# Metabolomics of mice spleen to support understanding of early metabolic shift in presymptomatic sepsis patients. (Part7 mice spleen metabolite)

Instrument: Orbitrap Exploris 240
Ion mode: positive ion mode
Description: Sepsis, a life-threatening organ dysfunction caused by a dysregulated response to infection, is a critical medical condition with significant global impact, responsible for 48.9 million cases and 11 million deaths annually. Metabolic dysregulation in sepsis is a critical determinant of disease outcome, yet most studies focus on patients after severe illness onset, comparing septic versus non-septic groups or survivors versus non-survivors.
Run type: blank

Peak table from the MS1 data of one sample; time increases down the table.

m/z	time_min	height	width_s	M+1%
366.777	9.66	1.2e5	3	-
253.180	9.66	9.5e4	85	-
355.285	9.66	9.2e4	3	-
507.793	9.66	8.7e4	11	-
193.143	9.66	8.4e4	58	-
285.298	9.66	7.7e4	12	-
227.164	9.67	2.8e5	5	-
139.112	9.67	2.3e5	6	-
199.133	9.67	2.1e5	5	-
674.417	9.67	1.2e5	6	-
600.698	9.67	1.1e5	50	-
630.391	9.67	7.8e4	5	-
397.304	9.68	4.3e5	4	37
557.414	9.70	1.6e5	16	-
301.216	9.70	1.4e5	6	-
295.225	9.70	8.3e4	5	-
496.306	9.71	2.5e5	9	-
441.329	9.71	1.6e5	4	-
332.279	9.71	1.1e5	6	-
187.133	9.71	7.7e4	13	-
325.178	9.72	1.8e5	7	-
177.112	9.72	1.8e5	4	-
70.073	9.72	1.2e5	7	-
354.337	9.72	9.3e4	3	-
174.962	9.72	8.0e4	39	-
213.185	9.72	7.3e4	14	-
372.347	9.73	4.3e5	4	19
394.329	9.73	2.0e5	3	-
71.049	9.73	1.3e5	3	-
540.332	9.75	4.1e5	9	31
444.362	9.75	3.5e5	4	27
277.180	9.75	9.4e4	70	-
99.080	9.75	8.4e4	69	-
67.054	9.75	7.3e4	7	-
481.817	9.75	7.0e4	30	-
143.070	9.75	7.0e4	6	-
115.039	9.76	1.4e5	28	-
449.317	9.76	1.2e5	3	-
337.272	9.76	8.6e4	20	-
267.231	9.77	8.7e4	15	-
119.085	9.77	6.8e4	5	-
343.296	9.78	1.7e5	11	-
601.375	9.78	7.1e4	9	-
267.194	9.79	1.9e5	5	-
653.406	9.79	9.5e4	10	-
103.075	9.79	7.6e4	8	-
499.815	9.79	7.4e4	3	-
406.120	9.80	2.8e5	4	-
87.084	9.80	2.3e5	18	-
564.359	9.80	7.7e4	18	-
380.337	9.80	7.4e4	10	-
518.813	9.80	7.2e4	14	-
233.175	9.80	5.8e4	7	-
440.268	9.80	5.7e4	4	-
227.201	9.81	3.2e5	6	-
571.429	9.81	2.7e5	17	61
209.190	9.81	1.9e5	6	-
535.400	9.81	1.5e5	11	-
291.195	9.81	8.3e4	34	-
88.022	9.81	7.7e4	11	-
177.956	9.81	7.6e4	22	-
300.290	9.81	7.3e4	10	-
106.086	9.81	6.3e4	5	-
244.227	9.82	1.1e5	14	-
246.862	9.82	8.6e4	61	-
287.269	9.82	7.4e4	6	-
196.126	9.82	6.6e4	3	-
507.794	9.82	6.3e4	5	-
495.224	9.82	6.0e4	4	-
397.271	9.83	7.1e4	10	-
556.442	9.83	6.6e4	19	-
299.222	9.84	1.4e5	3	-
339.214	9.84	1.1e5	3	-
111.080	9.84	7.3e4	15	-
168.102	9.84	6.2e4	7	-
383.141	9.86	2.3e5	4	-
214.217	9.86	2.2e5	5	-
240.232	9.86	1.3e5	4	-
482.405	9.86	8.5e4	23	-
257.247	9.86	8.4e4	51	-
143.107	9.86	7.2e4	7	-
323.916	9.87	8.1e4	12	-
446.801	9.87	6.8e4	9	-
199.126	9.87	6.6e4	11	-
301.237	9.88	1.6e5	3	-
315.253	9.88	7.5e4	10	-
163.075	9.88	7.2e4	25	-
85.101	9.88	7.1e4	9	-
365.303	9.88	6.7e4	12	-
434.852	9.89	6.6e4	10	-
135.969	9.89	5.9e4	9	-
311.219	9.90	1.3e5	4	-
213.160	9.90	8.1e4	63	-
289.237	9.91	2.1e5	4	-
355.246	9.91	9.1e4	3	-
572.433	9.91	8.3e4	10	-
479.371	9.91	8.1e4	25	-
415.211	9.91	7.3e4	19	-
380.301	9.91	7.2e4	17	-
84.044	9.91	6.7e4	5	-
233.190	9.91	6.7e4	8	-
513.387	9.92	1.1e5	12	-
103.050	9.92	7.4e4	14	-
125.032	9.92	6.9e4	12	-
579.361	9.92	6.8e4	6	-
103.075	9.92	6.3e4	4	-
670.233	9.92	6.1e4	7	-
285.242	9.93	3.1e5	10	-
333.264	9.93	9.5e4	4	-
225.185	9.93	7.6e4	16	-
293.209	9.93	7.4e4	3	-
256.300	9.93	6.8e4	6	-
144.102	9.93	6.2e4	6	-
187.096	9.93	6.1e4	6	-
300.290	9.93	5.5e4	5	-
356.352	9.94	1.7e5	3	-
276.290	9.94	1.5e5	4	-
615.455	9.94	1.2e5	25	-
356.247	9.94	9.1e4	3	-
361.222	9.94	7.8e4	13	-
153.127	9.94	7.0e4	7	-
197.117	9.94	6.4e4	15	-
570.457	9.94	5.9e4	4	-
521.773	9.94	5.8e4	5	-
336.311	9.94	5.7e4	9	-
329.211	9.95	1.8e5	4	-
243.195	9.95	1.6e5	11	-
570.421	9.95	1.3e5	3	-
143.070	9.95	6.1e4	16	-
143.107	9.95	4.9e4	4	-
526.432	9.97	7.2e4	12	-
528.768	9.97	7.2e4	3	-
268.227	9.97	6.1e4	4	-
297.082	9.98	2.3e5	5	-
223.064	9.98	1.7e5	4	-
526.394	9.98	1.5e5	4	-
237.221	9.98	8.2e4	20	-
445.120	9.99	3.0e5	3	28
480.157	9.99	2.9e5	5	35
371.101	9.99	2.8e5	5	31
167.055	9.99	1.3e5	3	-
482.369	9.99	1.2e5	3	-
438.343	9.99	1.1e5	3	-
491.374	9.99	1.0e5	10	-
244.191	9.99	8.6e4	61	-
230.183	9.99	8.3e4	6	-
249.206	9.99	8.1e4	45	-
237.185	9.99	7.1e4	32	-
440.268	9.99	6.2e4	12	-
135.102	9.99	5.5e4	10	-
241.142	9.99	5.0e4	4	-
335.279	10.00	6.2e4	7	-
261.242	10.01	8.5e4	4	-
631.393	10.01	8.3e4	22	-
657.586	10.01	7.3e4	23	-
343.296	10.01	7.2e4	17	-
270.279	10.01	7.0e4	5	-
397.271	10.01	6.7e4	7	-
127.075	10.01	6.4e4	10	-
700.262	10.01	6.2e4	4	-
114.055	10.01	5.7e4	7	-
503.799	10.01	5.6e4	3	-
158.118	10.01	5.2e4	4	-
653.407	10.02	7.0e4	5	-
253.142	10.02	6.9e4	75	-
67.054	10.02	6.2e4	14	-
358.241	10.03	1.8e5	5	-
359.243	10.03	1.1e5	38	-
325.235	10.03	8.0e4	3	-
313.178	10.03	7.5e4	13	-
593.442	10.03	5.8e4	4	-
353.230	10.04	3.7e5	9	-
294.240	10.04	3.0e5	4	-
549.416	10.04	2.0e5	18	-
367.251	10.04	1.9e5	3	-
579.361	10.04	6.7e4	8	-
152.969	10.04	5.8e4	11	-
203.107	10.04	5.4e4	7	-
491.309	10.05	8.5e4	47	-
467.875	10.05	8.4e4	25	-
348.274	10.05	8.4e4	8	-
691.350	10.05	7.1e4	4	-
284.267	10.05	6.4e4	5	-
398.232	10.06	8.2e4	3	-
288.290	10.06	5.8e4	3	-
309.240	10.08	1.2e5	16	-
469.296	10.08	9.2e4	14	-
136.990	10.08	8.0e4	53	-
543.842	10.09	7.8e4	30	-
148.097	10.09	6.7e4	14	-
196.126	10.09	6.3e4	14	-
197.154	10.10	7.6e4	14	-
380.337	10.10	7.5e4	9	-
522.753	10.10	6.3e4	6	-
471.796	10.10	6.1e4	8	-
609.881	10.10	6.1e4	6	-
177.112	10.10	5.3e4	6	-
549.918	10.11	1.4e5	18	-
565.855	10.11	8.6e4	34	-
518.812	10.11	7.7e4	33	-
